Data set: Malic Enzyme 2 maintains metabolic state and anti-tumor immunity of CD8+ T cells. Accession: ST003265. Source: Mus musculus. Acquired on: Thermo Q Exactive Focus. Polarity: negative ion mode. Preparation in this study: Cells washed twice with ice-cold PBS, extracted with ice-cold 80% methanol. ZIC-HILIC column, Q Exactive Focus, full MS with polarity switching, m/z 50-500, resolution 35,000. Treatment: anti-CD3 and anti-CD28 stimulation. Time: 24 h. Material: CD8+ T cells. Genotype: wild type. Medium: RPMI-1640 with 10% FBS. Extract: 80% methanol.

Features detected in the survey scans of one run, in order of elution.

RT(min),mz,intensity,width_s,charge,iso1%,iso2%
11.21,180.067,9.8e5,15,-,-,-
11.21,216.998,2.9e5,25,-,-,-
11.21,143.992,2.4e5,56,-,-,-
11.24,94.981,1.2e6,13,-,-,-
11.24,160.977,2.4e5,88,-,-,-
11.24,141.021,1.6e5,33,-,-,-
11.27,114.936,1.5e6,5,1,3,-
11.29,174.993,1.9e6,52,-,-,-
11.29,121.030,1.0e6,14,-,-,-
11.29,185.155,2.2e5,305,-,-,-
11.29,201.028,1.5e5,18,-,-,-
11.30,228.205,2.5e5,309,-,-,-
11.30,182.032,1.2e5,13,-,-,-
11.33,176.984,2.0e5,7,-,-,-
11.35,124.004,1.4e5,19,-,-,-
11.36,106.041,1.2e6,7,-,-,-
11.36,121.030,1.0e6,15,-,-,-
11.36,146.966,7.7e5,5,-,-,-
11.36,79.957,2.9e5,10,-,-,-
11.38,217.049,1.9e5,11,-,-,-
11.38,141.021,1.8e5,5,-,-,-
11.39,257.240,1.4e5,24,-,-,-
11.41,84.009,2.2e5,21,-,-,-
11.41,231.979,1.6e5,36,-,-,-
11.44,282.252,1.5e5,73,-,-,-
11.44,267.981,1.4e5,21,-,-,-
11.44,221.031,1.3e5,10,-,-,-
11.46,279.922,2.9e5,15,-,-,-
11.46,203.991,2.2e5,35,-,-,-
11.47,180.067,1.5e6,20,-,-,-
11.47,208.985,8.2e5,29,-,-,-
11.47,191.995,2.6e5,28,-,-,-
11.47,364.000,2.3e5,19,-,-,-
11.49,199.171,1.3e6,319,-,-,-
11.49,281.997,7.4e5,25,-,-,-
11.49,176.984,2.0e5,6,-,-,-
11.49,255.073,1.9e5,8,-,-,-
11.50,126.003,1.0e6,14,-,-,-
11.52,308.099,2.3e5,8,1,19,-
11.52,314.946,1.5e5,43,-,-,-
